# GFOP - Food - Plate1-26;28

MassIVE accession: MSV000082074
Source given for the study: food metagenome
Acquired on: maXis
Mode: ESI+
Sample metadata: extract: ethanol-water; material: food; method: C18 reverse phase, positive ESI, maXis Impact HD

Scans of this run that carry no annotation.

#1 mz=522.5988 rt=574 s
184.074 20
381.326 3
522.598 100

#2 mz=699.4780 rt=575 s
121.100 8
184.074 36
265.251 6
279.271 7
313.274 23
339.292 58
340.296 9
364.259 12
384.325 21
385.325 7
401.352 14
561.525 7
665.598 13
699.476 100

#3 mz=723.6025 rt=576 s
125.000 1
184.073 24
185.075 3
361.272 2
583.512 1
720.566 1
721.478 1
721.598 1
723.604 100

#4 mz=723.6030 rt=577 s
184.074 57
185.078 4
361.270 3
681.482 2
720.575 3
723.604 100

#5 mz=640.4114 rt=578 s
184.076 6
617.416 4
617.915 8
618.416 3
640.412 100

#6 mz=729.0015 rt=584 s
124.997 3
184.073 100
185.078 4
337.274 2
339.290 6
340.293 2
591.576 2
727.498 2
729.002 27

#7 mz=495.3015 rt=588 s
184.075 1
242.280 1
363.202 1
492.552 2
493.231 1
493.558 1
495.301 100

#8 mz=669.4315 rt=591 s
87.045 5
184.075 40
361.278 6
646.429 12
646.929 6
667.409 22
669.431 100

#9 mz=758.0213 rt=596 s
124.998 1
184.074 100
185.077 3
613.556 3
614.555 2
617.583 1
755.449 1
756.500 1
758.022 17

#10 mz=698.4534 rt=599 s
125.000 2
184.073 100
185.077 4
313.272 1
339.288 2
360.263 1
675.443 1
698.453 20

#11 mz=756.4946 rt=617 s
87.044 2
146.982 5
184.073 95
185.077 4
251.236 2
337.278 3
361.274 2
362.276 3
613.557 18
614.560 11
617.556 3
699.439 8
733.491 5
756.493 100

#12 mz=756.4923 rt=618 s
146.981 4
184.074 96
185.078 4
337.275 2
475.293 2
575.443 3
613.560 11
614.555 7
615.567 2
617.557 2
699.433 3
733.491 4
733.981 3
756.492 100

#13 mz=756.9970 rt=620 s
124.998 2
146.981 3
184.073 100
185.077 5
330.279 1
337.271 2
613.556 8
614.558 3
617.582 2
699.435 3
733.491 2
754.550 2
755.456 4
756.996 30

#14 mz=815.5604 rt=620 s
125.001 1
184.073 100
185.076 5
387.286 2
673.518 9
674.523 4
675.526 1
812.600 1
813.685 2
815.562 39

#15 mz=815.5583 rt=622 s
86.097 1
125.000 2
184.073 100
185.077 7
186.077 1
387.290 1
673.518 6
674.525 3
813.685 3
815.563 38

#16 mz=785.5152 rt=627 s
87.045 1
125.000 1
146.981 2
164.008 1
184.073 100
185.076 4
417.247 1
601.519 1
603.537 4
604.542 2
605.546 2
725.512 1
762.511 2
785.514 51

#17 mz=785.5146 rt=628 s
124.999 1
146.983 3
184.074 100
185.077 4
603.533 4
605.549 2
645.492 1
646.492 1
647.502 1
725.512 1
762.507 1
763.018 2
782.563 1
785.516 66

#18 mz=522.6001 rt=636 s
184.073 11
248.238 2
263.262 1
270.313 2
522.599 100

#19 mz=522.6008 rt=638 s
184.075 11
270.308 1
381.334 2
522.599 100

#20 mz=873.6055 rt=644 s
157.104 1
157.121 1
175.128 1
186.123 1
215.149 1
237.225 1
505.324 1
563.384 1
571.519 2
575.506 2
599.515 1
621.412 1
737.499 1
873.605 100

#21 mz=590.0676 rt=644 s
389.252 4
587.547 19
588.549 9
590.065 100

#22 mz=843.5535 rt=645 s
115.075 1
157.123 2
184.073 3
229.146 2
417.250 2
475.286 2
533.333 2
591.364 2
649.415 2
650.421 1
707.464 2
820.552 2
841.064 1
843.557 100

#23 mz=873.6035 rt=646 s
184.072 2
186.128 1
305.979 1
389.251 1
447.298 1
505.340 1
563.378 1
571.504 2
575.505 2
621.416 1
679.467 2
737.504 2
843.571 1
873.605 100

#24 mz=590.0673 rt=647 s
505.334 4
563.376 3
587.550 10
587.622 3
588.548 9
590.064 100

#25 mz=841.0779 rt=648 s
87.044 41
184.074 100
200.122 24
359.198 25
417.246 43
475.289 37
533.330 43
592.376 25
649.413 36
707.459 26
765.492 40
782.569 28
820.552 28
821.064 27

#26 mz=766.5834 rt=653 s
147.117 4
184.074 100
185.076 9
265.253 4
328.265 5
339.291 19
340.290 4
623.505 59
624.507 26
625.510 8
627.541 7
763.609 6
764.530 8
766.582 51

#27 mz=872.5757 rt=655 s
157.119 1
184.077 1
417.244 2
475.286 2
533.333 2
591.371 2
649.415 3
650.412 2
707.459 2
765.500 2
849.569 1
870.095 3
870.609 2
872.578 100

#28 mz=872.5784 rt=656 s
87.044 1
200.124 1
417.243 2
475.286 2
533.331 2
591.373 2
649.415 2
707.451 2
765.495 2
823.542 1
849.587 1
850.074 1
870.596 1
872.578 100

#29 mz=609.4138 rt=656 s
280.264 3
310.314 3
607.530 3
609.414 100

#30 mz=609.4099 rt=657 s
280.259 2
309.323 2
310.315 2
380.250 3
409.266 3
606.413 3
609.412 100

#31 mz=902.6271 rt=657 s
184.072 3
389.252 2
447.293 2
505.325 2
563.380 2
601.517 5
602.525 1
625.524 2
626.522 2
735.491 2
736.496 2
872.581 2
900.135 1
902.627 100

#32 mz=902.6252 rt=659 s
184.074 2
186.123 2
305.985 1
389.252 1
563.378 2
601.523 5
602.523 2
621.408 1
622.424 2
625.511 2
626.520 3
679.464 2
795.554 1
902.624 100

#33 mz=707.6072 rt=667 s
101.071 8
184.072 19
361.273 13
705.468 9
705.596 15
707.608 100

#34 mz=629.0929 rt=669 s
409.269 3
626.391 2
627.490 2
629.095 100

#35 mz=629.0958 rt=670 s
99.079 1
117.091 1
409.266 2
525.346 2
585.542 2
586.534 2
621.411 1
622.423 2
627.548 1
629.095 100

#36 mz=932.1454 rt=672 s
184.071 2
326.066 4
563.383 2
679.464 2
766.479 6
767.471 3
768.478 1
929.677 1
930.616 22
932.147 100

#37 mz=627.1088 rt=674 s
438.796 10
447.282 9
467.812 9
505.339 9
541.985 9
613.740 8
623.031 10
623.372 11
624.033 100
624.381 32
625.050 14
625.305 15
625.394 26

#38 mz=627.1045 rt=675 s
157.099 7
409.272 8
438.302 8
447.294 10
542.012 13
613.073 10
623.021 8
623.377 20
624.036 100
624.380 33
624.996 9
625.032 13
625.306 18
625.391 16

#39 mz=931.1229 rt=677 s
87.046 2
417.248 1
475.288 2
533.337 2
649.420 2
707.453 2
762.507 2
765.484 1
766.478 4
767.482 2
928.142 2
928.645 2
929.135 1
931.121 100

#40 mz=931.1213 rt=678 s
164.008 2
326.064 2
475.287 3
533.326 2
534.342 1
591.367 2
649.409 2
707.456 1
708.464 1
766.485 3
881.579 1
907.617 1
928.654 2
931.123 100

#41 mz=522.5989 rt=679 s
184.076 3
264.270 23
265.269 4
270.313 3
282.277 4
283.288 2
506.538 3
520.572 2
522.597 100

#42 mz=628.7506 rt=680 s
560.505 4
561.511 5
612.740 8
613.076 7
625.297 4
625.392 5
626.311 5
628.758 100

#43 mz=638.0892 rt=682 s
467.818 5
622.754 8
638.093 100

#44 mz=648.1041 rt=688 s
117.092 2
175.132 1
264.268 7
389.248 2
409.766 1
438.796 1
505.334 2
554.360 1
563.386 1
632.086 2
632.422 2
632.628 1
632.760 1
648.107 100

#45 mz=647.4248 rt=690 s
80.945 3
264.269 9
265.277 4
282.280 3
452.291 2
481.297 3
586.518 3
587.458 3
632.087 7
632.422 13
632.752 5
647.425 100

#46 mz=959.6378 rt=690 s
99.077 3
117.090 1
157.117 2
200.123 2
475.286 2
533.329 2
534.329 1
591.373 3
592.377 2
649.418 2
765.500 2
823.570 2
957.159 2
959.640 100

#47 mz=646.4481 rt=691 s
87.050 34
264.267 92
282.276 39
351.230 29
409.261 36
438.298 42
467.305 34
510.325 32
563.383 63
587.467 38
632.087 97
632.430 100
633.106 35
643.553 30

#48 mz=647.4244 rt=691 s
264.270 18
371.240 3
409.268 3
438.285 3
475.285 3
505.335 4
621.416 3
632.083 7
632.422 9
632.747 5
643.512 3
647.426 100

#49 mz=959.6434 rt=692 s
475.296 2
563.374 1
591.370 2
649.414 2
707.464 2
708.440 1
765.495 2
957.596 2
957.671 2
959.642 100

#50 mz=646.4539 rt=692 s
117.094 27
264.268 69
380.242 30
389.250 28
409.259 28
447.290 28
496.332 38
632.421 100
632.753 36

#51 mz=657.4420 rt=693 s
586.520 7
587.469 8
642.088 6
642.422 5
657.438 100

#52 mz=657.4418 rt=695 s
467.308 5
613.569 5
654.417 5
657.437 100

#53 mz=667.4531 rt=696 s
651.777 5
667.453 100

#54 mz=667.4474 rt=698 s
380.246 2
651.754 3
667.450 100

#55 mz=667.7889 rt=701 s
423.270 1
447.297 1
510.328 1
601.490 1
636.099 1
636.422 1
646.427 1
651.436 4
651.771 3
652.098 2
652.433 2
667.787 100

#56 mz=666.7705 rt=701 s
351.222 2
409.268 2
467.309 2
475.282 2
510.329 2
525.351 2
591.372 2
646.433 2
651.440 3
651.778 3
652.107 3
666.773 100

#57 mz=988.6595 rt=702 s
533.327 2
986.693 4
988.660 100

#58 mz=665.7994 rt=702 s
157.099 34
423.261 28
438.289 29
447.291 41
475.299 50
496.326 36
583.401 28
591.374 30
649.427 32
651.430 53
651.768 100
652.113 38

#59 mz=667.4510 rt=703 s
117.095 1
311.284 1
409.264 1
438.279 1
481.803 1
496.331 1
621.424 1
636.111 1
649.410 1
651.439 2
651.767 3
652.104 1
665.538 1
667.450 100

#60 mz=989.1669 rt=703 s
533.309 2
591.369 3
986.178 2
989.166 100

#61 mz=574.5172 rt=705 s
135.000 5
574.518 100

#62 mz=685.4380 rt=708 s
685.225 1
685.438 100

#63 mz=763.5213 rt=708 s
59.063 1
98.071 2
101.071 100
102.073 5
125.002 2
164.006 2
167.977 1
184.073 74
185.079 6
623.502 1
663.456 2
760.588 5
761.590 2
763.510 2

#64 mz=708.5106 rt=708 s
184.073 8
439.204 8
495.268 58
496.266 18
551.331 82
552.335 31
553.336 11
607.393 100
608.399 36
609.400 9
663.455 84
664.459 47
665.465 10
708.512 10

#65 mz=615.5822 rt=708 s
612.377 3
615.581 100

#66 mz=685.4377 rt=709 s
685.438 100

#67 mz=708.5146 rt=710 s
439.204 7
440.212 5
495.268 59
496.271 21
551.333 95
552.334 29
553.338 8
607.393 93
608.396 32
609.401 8
663.456 100
664.458 42
665.461 8
708.514 13

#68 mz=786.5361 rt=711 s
123.092 9
124.087 100
125.083 29
127.088 5
146.980 12
184.074 12
495.255 5
551.321 8
607.388 10
663.458 9
724.500 6
725.461 5
783.568 9
784.578 5

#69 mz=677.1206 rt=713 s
661.450 3
677.120 100

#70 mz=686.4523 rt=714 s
184.073 3
443.284 2
649.415 2
670.778 3
671.111 2
671.464 2
671.784 2
683.448 2
684.433 1
686.452 100

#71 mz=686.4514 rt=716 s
417.243 2
452.290 2
510.329 2
615.501 2
670.784 3
671.120 5
671.455 2
672.124 1
683.434 2
684.448 1
686.452 100

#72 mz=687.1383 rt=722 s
184.070 1
351.224 1
389.251 1
409.262 1
438.789 1
467.307 1
525.856 1
615.503 2
616.499 2
670.785 1
671.447 2
685.438 13
685.522 1
687.137 100

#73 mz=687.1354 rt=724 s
184.072 2
438.306 1
447.296 1
467.806 2
496.330 1
533.330 1
615.497 5
616.501 5
617.504 2
671.453 1
683.951 2
684.442 1
685.434 11
687.137 100

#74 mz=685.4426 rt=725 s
90.975 7
351.727 5
409.778 6
438.288 10
447.294 7
505.339 6
615.498 100
616.500 39
617.506 15
671.133 6
683.423 6
685.435 47

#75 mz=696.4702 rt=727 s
135.001 4
588.530 9
693.475 4
696.468 100

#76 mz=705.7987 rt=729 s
394.246 2
423.267 2
481.303 4
510.328 2
641.512 13
642.519 4
649.415 3
687.132 4
690.132 5
690.475 5
690.802 3
691.133 3
705.802 100

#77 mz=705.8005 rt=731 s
359.205 2
394.241 2
476.294 2
510.333 2
568.883 3
641.513 16
642.510 6
686.796 2
687.470 2
690.131 3
690.467 5
690.799 5
691.131 3
705.800 100

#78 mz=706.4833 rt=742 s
438.292 2
447.293 1
467.311 2
554.367 1
563.388 1
690.120 1
706.483 100

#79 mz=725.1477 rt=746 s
359.263 7
360.262 6
685.436 13
706.151 8
706.476 6
709.807 5
710.486 3
725.149 100

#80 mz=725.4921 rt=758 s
135.005 5
359.261 6
685.433 14
686.432 5
709.492 5
722.475 5
725.495 100

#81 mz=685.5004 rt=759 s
90.976 5
184.071 3
617.512 100
618.514 42
619.521 9
682.559 4
683.440 7

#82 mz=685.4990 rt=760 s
90.978 10
184.066 4
617.511 100
618.513 41
619.524 9
683.389 7

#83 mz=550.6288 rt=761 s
135.002 6
550.630 100

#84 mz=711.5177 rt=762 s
184.075 16
361.273 10
643.531 100
644.455 5
644.530 58
645.538 8

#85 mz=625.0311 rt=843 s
393.970 2
413.976 1
415.970 1
455.987 2
475.993 2
477.988 4
540.005 10
541.009 1
558.015 3
622.028 100
623.030 17
